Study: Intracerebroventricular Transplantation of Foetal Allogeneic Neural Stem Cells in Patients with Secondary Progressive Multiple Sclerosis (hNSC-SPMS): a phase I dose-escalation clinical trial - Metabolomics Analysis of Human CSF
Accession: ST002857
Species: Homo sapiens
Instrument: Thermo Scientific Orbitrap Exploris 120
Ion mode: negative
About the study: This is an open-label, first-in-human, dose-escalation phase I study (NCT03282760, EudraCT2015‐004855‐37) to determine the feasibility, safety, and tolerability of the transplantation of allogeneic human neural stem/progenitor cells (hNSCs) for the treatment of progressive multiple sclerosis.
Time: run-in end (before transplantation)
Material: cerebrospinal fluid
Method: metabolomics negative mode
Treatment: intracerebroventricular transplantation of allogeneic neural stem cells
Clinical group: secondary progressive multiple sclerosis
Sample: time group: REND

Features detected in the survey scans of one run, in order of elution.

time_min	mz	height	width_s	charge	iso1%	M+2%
0.77	765.8878	1.8e5	5	-	-	-
0.77	807.4201	1.8e5	3	-	-	-
0.77	786.9222	1.3e6	7	-	-	-
0.77	671.9331	8.2e5	6	-	-	-
0.77	745.9203	6.4e5	6	-	-	-
0.77	884.9566	6.0e5	7	1	32	-
0.77	663.9177	6.0e5	6	-	-	-
0.77	642.9122	5.6e5	5	-	-	-
0.77	705.9252	4.7e5	6	1	59	-
0.77	779.9143	3.7e5	5	-	-	-
0.77	736.8962	3.3e5	4	-	-	-
0.77	278.9865	3.3e5	8	-	-	-
0.77	634.8968	2.8e5	4	-	-	-
0.77	818.8709	2.5e5	6	-	-	-
0.77	904.8675	2.5e5	5	-	-	-
0.77	883.8618	2.4e5	1	-	-	-
0.77	966.9589	2.4e5	6	-	-	-
0.77	750.8939	2.3e5	3	-	-	-
0.77	729.9751	2.3e5	4	-	-	-
0.77	664.4191	2.3e5	5	-	-	-
0.77	974.8885	2.0e5	5	-	-	-
0.77	894.9013	2.0e5	5	-	-	-
0.77	471.0339	1.9e5	4	-	-	-
0.77	607.9487	1.9e5	3	-	-	-
0.78	721.9584	6.1e5	5	-	-	-
0.78	640.4584	3.2e5	6	-	-	-
0.78	933.8870	2.4e5	3	-	-	-
0.78	860.9376	2.3e5	3	-	-	-
0.78	869.9294	2.3e5	6	-	-	-
0.78	196.9833	1.5e5	4	-	-	-
0.78	590.4320	1.3e5	2	-	-	-
0.78	762.9609	1.2e6	7	1	25	-
0.78	827.9227	5.0e5	3	-	-	-
0.78	685.9309	4.7e5	6	-	-	-
0.78	668.9773	4.7e5	4	-	-	-
0.78	585.9360	4.6e5	3	-	-	-
0.78	644.9291	3.9e5	7	-	-	-
0.78	660.4544	3.5e5	3	-	-	-
0.78	806.9185	3.4e5	6	-	-	-
0.78	578.4513	3.1e5	4	-	-	-
0.78	794.9103	2.6e5	6	-	-	-
0.78	859.9009	2.3e5	6	-	-	-
0.78	611.4369	2.3e5	6	-	-	-
0.78	802.9257	1.9e5	5	-	-	-
0.78	762.8748	1.6e5	3	-	-	-
0.78	658.9761	1.4e5	2	-	-	-
0.78	565.9689	1.2e6	6	-	-	-
0.78	586.9743	1.1e6	6	1	17	-
0.78	627.9758	1.0e6	4	-	-	-
0.78	659.9525	9.4e5	6	-	-	-
0.78	700.9540	6.3e5	4	-	-	-
0.78	774.9416	6.1e5	3	-	-	-
0.78	579.9666	5.0e5	7	-	-	-
0.78	765.9170	4.4e5	5	-	-	-
0.78	798.9030	4.1e5	4	-	-	-
0.78	587.4760	3.9e5	5	2	50	-
0.78	553.9883	3.7e5	6	-	-	-
0.78	667.9394	3.7e5	7	1	50	-
0.78	909.9247	3.6e5	3	-	-	-
0.78	664.9254	3.6e5	6	-	-	-
0.78	839.9042	3.4e5	5	-	-	-
0.78	720.9213	3.2e5	5	-	-	-
0.78	652.4387	3.2e5	5	-	-	-
0.78	850.8754	3.2e5	7	-	-	-
0.78	746.9277	3.1e5	6	-	-	-
0.78	697.9931	3.0e5	8	-	-	-
0.78	497.9634	3.0e5	6	-	-	-
0.78	661.9695	2.8e5	3	-	-	-
0.78	811.8886	2.7e5	6	-	-	-
0.78	708.9408	2.5e5	5	-	-	-
0.78	633.4499	2.1e5	2	-	-	-
0.78	754.4383	1.9e5	4	-	-	-
0.78	775.4433	1.8e5	3	-	-	-
0.78	693.9183	1.7e5	4	-	-	-
0.78	440.9980	1.7e5	4	-	-	-
0.79	606.9705	1.1e6	6	-	-	-
0.79	610.9354	9.1e5	6	-	-	-
0.79	868.9252	8.9e5	7	-	-	-
0.79	692.9385	8.8e5	4	-	-	-
0.79	844.9640	7.8e5	7	-	-	-
0.79	733.9402	6.8e5	4	2	48	-
0.79	741.9557	5.0e5	4	-	-	-
0.79	614.9585	4.6e5	5	-	-	-
0.79	688.9731	4.4e5	4	2	67	-
0.79	538.9649	4.3e5	6	-	-	-
0.79	655.9588	3.8e5	4	-	-	-
0.79	647.9441	3.8e5	6	-	-	-
0.79	599.4565	3.7e5	6	-	-	-
0.79	753.9085	3.4e5	5	-	-	-
0.79	851.8844	3.4e5	6	-	-	-
0.79	558.4551	3.2e5	5	-	-	-
0.79	818.8992	3.2e5	5	-	-	-
0.79	738.9134	3.1e5	6	-	-	-
0.79	618.9233	2.9e5	6	-	-	-
0.79	767.9339	2.6e5	3	-	-	-
0.79	676.9639	2.6e5	2	-	-	-
0.79	847.9205	2.6e5	4	-	-	-
0.79	884.8989	2.5e5	6	-	-	-
0.79	787.4236	2.4e5	3	2	124	-
0.79	537.4498	2.3e5	5	-	-	-
0.79	634.0388	2.1e5	4	-	-	-
0.79	832.8964	2.0e5	5	-	-	-
0.79	241.0564	1.9e5	66	-	-	-
0.79	799.4044	1.8e5	3	-	-	-
0.79	635.9910	1.6e5	4	-	-	-
0.79	701.9316	1.6e5	4	-	-	-
0.79	113.9935	1.5e5	5	-	-	-
0.79	791.8949	1.5e5	3	-	-	-
0.79	806.8899	1.4e5	2	-	-	-
0.79	869.4269	1.3e5	2	-	-	-
0.79	647.9717	7.4e5	7	2	43	-
0.79	950.9276	4.3e5	6	-	-	-
0.79	566.4707	3.5e5	6	-	-	-
0.79	815.9432	3.1e5	5	-	-	-
0.79	594.9613	2.9e5	6	-	-	-
0.79	820.9155	2.5e5	3	-	-	-
0.79	713.4363	2.4e5	5	-	-	-
0.79	873.8978	2.3e5	2	-	-	-
0.79	755.9530	2.2e5	3	-	-	-
0.79	696.9601	2.1e5	1	-	-	-
0.79	681.9376	1.9e5	4	-	-	-
0.79	649.0095	1.9e5	3	-	-	-
0.79	641.4655	1.9e5	3	-	-	-
0.79	580.4680	1.7e5	2	-	-	-
0.79	763.4627	1.5e5	2	-	-	-
0.79	828.4255	1.3e5	2	-	-	-
0.80	712.9348	6.9e5	6	-	-	-
0.80	632.9486	5.3e5	2	-	-	-
0.80	606.9422	4.6e5	5	-	-	-
0.80	673.9502	4.5e5	6	-	-	-
0.80	926.9673	3.4e5	5	-	-	-
0.80	803.9602	3.0e5	4	-	-	-
0.80	726.9322	3.0e5	4	-	-	-
0.80	681.4595	2.9e5	6	-	-	-
0.80	697.9110	2.8e5	7	-	-	-
0.80	722.4611	2.7e5	4	-	-	-
0.80	734.9470	2.6e5	5	-	-	-
0.80	876.9129	2.2e5	2	-	-	-
0.80	900.9297	2.0e5	3	-	-	-
0.80	830.9481	2.0e5	5	-	-	-
0.80	856.9439	2.0e5	1	-	-	-
0.80	619.9299	2.0e5	2	-	-	-
0.80	870.9400	1.9e5	3	-	-	-
0.80	740.0031	1.6e5	6	-	-	-
0.80	672.9124	1.5e5	2	-	-	-
0.80	479.9782	1.1e5	2	-	-	-
0.80	626.9378	4.5e5	5	-	-	-
0.80	709.9794	3.8e5	3	-	-	-
0.80	227.1013	3.7e5	4	-	-	-
0.80	688.9451	3.4e5	6	-	-	-
0.80	659.9250	3.3e5	6	1	66	-
0.80	628.4773	3.0e5	2	-	-	-
0.80	712.9634	2.8e5	8	-	-	-
0.80	773.9045	2.6e5	4	-	-	-
0.80	635.9631	2.5e5	6	-	-	-
0.80	576.9519	2.4e5	7	-	-	-
0.80	494.9951	1.7e5	6	-	-	-
0.80	640.9357	1.5e5	2	-	-	-
0.80	332.0035	1.1e5	2	-	-	-
0.80	647.8837	9.9e4	2	-	-	-
0.81	403.0001	7.8e5	4	-	-	-
0.81	156.9909	6.1e5	9	-	-	-
0.81	320.9971	5.4e5	7	-	-	-
0.81	567.0064	3.7e5	4	-	-	-
0.81	524.9956	3.4e5	8	-	-	-
0.81	553.9596	2.5e5	5	-	-	-
0.81	577.9209	2.4e5	7	-	-	-
0.81	729.9471	2.3e5	4	-	-	-
0.81	924.8916	1.5e5	6	-	-	-
0.81	589.9015	1.4e5	1	-	-	-
0.81	508.9645	7.8e5	7	-	-	-
0.81	590.9676	7.0e5	7	1	17	-
0.81	696.9322	4.0e5	7	-	-	-
0.81	672.9707	3.6e5	5	-	-	-
0.81	802.8964	3.4e5	6	-	-	-
0.81	826.8572	2.6e5	2	-	-	-
0.81	255.1075	2.5e5	6	-	-	-
0.81	703.8812	1.5e5	2	-	-	-
0.81	678.8822	1.5e5	2	-	-	-
0.82	614.9292	4.1e5	7	-	-	-
0.82	638.8905	2.1e5	2	-	-	-
0.82	593.8951	1.5e5	1	-	-	-
0.82	521.9242	1.5e5	1	-	-	-
0.82	662.8511	1.3e5	2	-	-	-
0.82	127.0377	1.1e5	2	-	-	-
0.82	540.9130	6.4e5	8	-	-	-
0.82	344.9582	6.2e5	8	-	-	-
0.82	532.9257	3.3e5	8	-	-	-
0.82	420.9330	2.9e5	4	-	-	-
0.82	744.8543	1.7e5	2	-	-	-
0.82	435.9519	1.3e5	2	-	-	-
0.82	114.9803	9.3e4	5	-	-	-
0.83	215.0328	5.2e5	2	-	-	-
0.83	173.0092	3.6e5	1	-	-	-
0.83	208.9859	3.4e5	1	-	-	-
0.83	604.8667	2.7e5	2	-	-	-
0.83	490.9151	2.5e5	2	-	-	-
0.83	94.9806	2.4e5	2	-	-	-
0.83	670.8384	2.3e5	2	-	-	-
0.83	217.0298	1.9e5	1	-	-	-
0.83	556.8869	1.9e5	2	-	-	-
0.83	145.0983	1.6e5	4	-	-	-
0.83	326.9663	1.3e5	2	-	-	-
0.83	768.8150	1.0e5	1	-	-	-
0.83	726.8053	1.0e5	1	-	-	-
0.83	702.8434	9.8e4	2	-	-	-
0.83	518.9097	8.2e4	1	-	-	-
0.83	226.9964	5.8e5	3	-	-	-
0.83	173.1044	5.7e5	5	-	-	-
0.83	272.9581	4.6e5	3	-	-	-
0.83	564.8741	4.3e5	2	-	-	-
0.83	302.9477	3.2e5	3	-	-	-
0.83	338.9298	2.7e5	2	-	-	-
0.83	450.9226	2.6e5	3	-	-	-
0.83	474.8838	2.2e5	2	-	-	-
0.83	460.9255	2.1e5	2	-	-	-
0.83	546.8248	1.8e5	2	-	-	-
0.83	580.8482	1.8e5	2	-	-	-
0.83	694.7994	1.7e5	2	-	-	-
0.83	526.8973	1.6e5	1	-	-	-
0.83	776.8026	1.3e5	1	-	-	-
0.83	628.7705	1.3e5	2	-	-	-
0.83	144.9754	1.2e5	3	-	-	-
0.83	514.8762	1.2e5	3	-	-	-
0.83	248.9394	1.2e5	2	-	-	-
0.83	73.0295	1.2e5	73	-	-	-
0.83	620.8406	1.1e5	2	-	-	-
0.83	750.7662	1.1e5	2	-	-	-
0.83	800.7637	8.6e4	2	-	-	-
0.83	550.8585	8.2e4	2	-	-	-
0.83	710.7738	7.6e4	2	-	-	-
0.83	176.9837	7.0e4	4	-	-	-
0.83	352.9454	1.4e6	3	1	9	-
0.83	392.9380	9.8e5	3	1	9	-
0.83	376.9067	7.4e5	2	1	5	-
0.83	458.9099	7.2e5	2	-	-	-
0.83	498.9023	4.1e5	3	-	-	-
0.83	482.8710	3.8e5	2	-	-	-
0.83	220.9446	3.8e5	4	-	-	-
0.83	588.8354	3.4e5	2	-	-	-
0.83	612.7965	3.1e5	2	-	-	-
0.83	522.8636	3.1e5	2	-	-	-
0.83	368.9194	2.9e5	3	-	-	-
0.83	326.9090	2.4e5	3	-	-	-
0.83	408.9120	2.2e5	3	-	-	-
0.83	628.8278	2.0e5	2	-	-	-
0.83	392.8807	1.9e5	3	-	-	-
0.83	734.7918	1.6e5	2	-	-	-
0.83	378.9223	1.6e5	2	-	-	-
0.83	296.9193	1.6e5	2	-	-	-
0.83	444.8942	1.4e5	1	-	-	-
0.83	718.7607	1.4e5	2	-	-	-
0.83	604.8094	1.3e5	2	-	-	-
0.83	484.8866	1.0e5	2	-	-	-
0.83	758.7540	8.5e4	2	-	-	-
0.83	408.8834	8.3e4	1	-	-	-
0.83	566.8896	7.8e4	1	-	-	-
0.83	118.9518	7.7e4	3	-	-	-
0.83	840.6990	7.5e4	2	-	-	-
0.83	522.8062	7.4e4	2	-	-	-
0.84	310.9350	1.2e6	3	-	-	-
0.84	228.9318	1.0e6	3	-	-	-
0.84	416.8992	5.4e5	2	-	-	-
0.84	244.9631	4.8e5	3	-	-	-
0.84	188.9393	4.5e5	2	-	-	-
0.84	400.8678	4.0e5	2	-	-	-
0.84	190.9550	3.4e5	3	-	-	-
0.84	286.9164	3.3e5	4	-	-	-
0.84	294.9036	2.6e5	2	-	-	-
0.84	244.9058	2.0e5	3	-	-	-
0.84	304.9399	1.9e5	4	-	-	-
0.84	432.8731	1.9e5	2	-	-	-
0.84	440.8604	1.7e5	2	-	-	-
0.84	506.8322	1.7e5	2	-	-	-
0.84	498.8450	1.7e5	2	-	-	-
0.84	256.9268	1.6e5	3	-	-	-
0.84	178.9340	1.5e5	4	-	-	-
0.84	652.7892	1.5e5	2	-	-	-
0.84	410.9039	1.4e5	3	-	-	-
0.84	538.8375	1.4e5	2	-	-	-
0.84	824.7253	1.3e5	1	-	-	-
0.84	312.9143	1.2e5	2	-	-	-
0.84	350.8700	1.2e5	2	-	-	-
0.84	734.7347	1.0e5	2	-	-	-
0.84	220.9187	8.4e4	3	-	-	-
0.84	456.8344	7.9e4	1	-	-	-
0.84	516.8682	7.9e4	2	-	-	-
0.84	347.8859	7.3e4	1	-	-	-
0.84	354.9037	7.2e4	2	-	-	-
0.84	402.8835	7.0e4	1	-	-	-
0.84	277.0894	6.8e4	3	-	-	-
0.84	162.9601	1.2e6	3	-	-	-
0.84	334.8962	4.3e5	2	-	-	-
0.84	268.9244	3.2e5	3	-	-	-
0.84	344.9323	1.7e5	2	-	-	-
0.84	206.9499	1.5e5	3	-	-	-
0.84	368.8935	1.4e5	3	-	-	-
0.84	416.8418	1.4e5	2	-	-	-
0.84	286.8905	1.4e5	2	-	-	-
0.84	450.8968	1.1e5	3	-	-	-
0.84	434.8650	1.0e5	3	-	-	-
0.84	474.8579	8.0e4	2	-	-	-
0.84	367.8819	8.0e4	2	-	-	-
0.84	362.8911	7.2e4	2	-	-	-
0.84	492.9067	7.0e4	2	-	-	-
0.85	222.9368	4.2e5	4	-	-	-
0.85	122.9676	2.7e5	4	-	-	-
0.85	74.9619	1.9e5	8	-	-	-
0.85	138.9989	1.1e5	3	-	-	-
0.85	264.9263	9.9e4	4	-	-	-
0.85	180.9262	2.6e5	4	-	-	-
0.85	328.9012	1.7e5	3	-	-	-
0.85	140.9782	1.3e5	5	-	-	-
0.85	246.8979	9.2e4	3	-	-	-
0.85	184.9680	8.0e4	5	-	-	-
0.85	166.9574	7.9e4	4	-	-	-
0.85	278.9032	6.7e4	3	-	-	-
0.86	262.9293	2.7e5	4	-	-	-
0.86	224.9338	1.2e5	5	-	-	-
0.86	180.9521	7.7e4	5	-	-	-
0.86	182.9232	7.6e4	4	-	-	-
0.86	76.9590	6.6e4	7	-	-	-
0.87	148.0438	8.4e4	2	-	-	-
0.87	129.0192	6.6e4	1	-	-	-
0.87	156.9650	8.6e4	7	-	-	-
0.89	151.0262	2.5e5	1	-	-	-
0.89	262.0697	2.2e5	1	1	11	-
0.89	202.0486	1.4e5	1	-	-	-
0.89	284.0517	8.8e4	1	-	-	-
0.89	243.0623	9.0e5	1	1	9	-
0.89	279.0390	2.6e5	1	-	-	-
0.89	131.0714	1.3e5	1	-	-	-
0.89	135.0313	1.0e5	1	-	-	-
0.89	173.9866	7.0e4	1	-	-	-
0.90	281.0360	9.5e4	1	-	-	-
0.90	212.0904	5.2e5	2	1	8	-
0.90	170.0799	2.9e5	2	-	-	-
0.90	252.0830	1.2e5	1	-	-	-
0.90	241.0121	1.2e5	2	-	-	-
0.90	188.0460	8.5e4	2	-	-	-
0.90	198.0748	7.8e4	2	-	-	-
0.93	121.0295	2.4e5	6	1	8	-
0.93	91.0221	1.8e5	19	-	-	-
0.94	136.8917	1.6e5	16	-	-	-
0.94	96.9697	1.7e5	9	-	-	-
0.95	194.9059	3.7e5	11	-	-	-
0.95	135.8948	6.5e4	15	-	-	-
0.97	134.8947	5.3e5	18	-	-	-
0.98	204.9706	2.5e5	4	-	-	-
0.98	68.0142	1.6e5	53	-	-	-
0.99	100.9857	1.7e5	5	-	-	-
0.99	193.9631	1.1e5	25	-	-	-
1.00	96.9601	1.7e5	13	-	-	-
1.00	92.9280	1.3e5	12	-	-	-
1.03	267.0735	6.5e4	2	-	-	-
1.04	83.0251	4.8e5	54	-	-	-
1.06	93.0207	1.1e5	7	-	-	-
1.06	129.0558	6.8e5	7	1	7	-
1.08	96.9601	1.7e5	5	-	-	-
1.08	94.9251	9.7e4	30	-	-	-
1.09	92.9281	1.4e5	16	-	-	-
1.10	109.0408	7.6e4	8	-	-	-
1.11	94.9806	1.2e5	36	-	-	-
1.11	96.9697	1.5e5	28	-	-	-
1.12	97.0408	9.3e4	42	-	-	-
1.18	271.9405	6.5e4	50	-	-	-
1.19	96.9601	1.9e5	9	-	-	-
1.19	165.0751	1.2e5	12	-	-	-
1.19	246.0748	7.2e4	13	-	-	-
1.20	189.0074	1.1e5	3	-	-	-
1.21	126.9051	8.2e4	27	-	-	-
1.23	117.9287	1.7e5	21	-	-	-
1.23	168.8363	9.9e4	31	-	-	-
1.24	75.0088	2.2e5	23	-	-	-
1.24	177.9682	2.0e5	20	-	-	-
1.25	103.0401	2.1e5	2	-	-	-
1.25	96.9601	1.5e5	1	-	-	-
1.27	91.0221	1.4e5	4	-	-	-
1.27	165.8374	1.3e5	17	-	-	-
1.27	176.9811	1.2e5	30	-	-	-
1.27	188.0133	1.0e5	36	-	-	-
1.28	161.0126	8.1e4	26	-	-	-
1.28	117.0044	7.1e4	22	-	-	-
1.28	306.0835	7.2e4	9	-	-	-
1.28	203.0295	2.0e5	35	1	7	-
1.28	115.0513	1.3e5	33	-	-	-
1.28	163.8404	1.2e5	16	-	-	-
1.28	287.0110	1.1e5	22	-	-	-
1.29	204.0264	9.3e4	35	-	-	-
1.29	241.0180	7.3e4	22	-	-	-
1.29	189.0075	2.6e5	19	-	-	-
1.29	98.0248	2.1e5	38	-	-	-
1.30	301.0267	2.3e5	24	-	-	-
1.30	343.0372	1.7e5	21	1	29	-
1.30	303.0242	6.8e4	17	-	-	-
1.31	103.0401	2.2e5	3	-	-	-
1.31	164.0718	1.2e6	14	-	-	-
1.31	96.9601	1.8e5	12	-	-	-
1.31	172.8301	7.8e4	20	-	-	-
1.31	178.9783	6.5e4	20	-	-	-
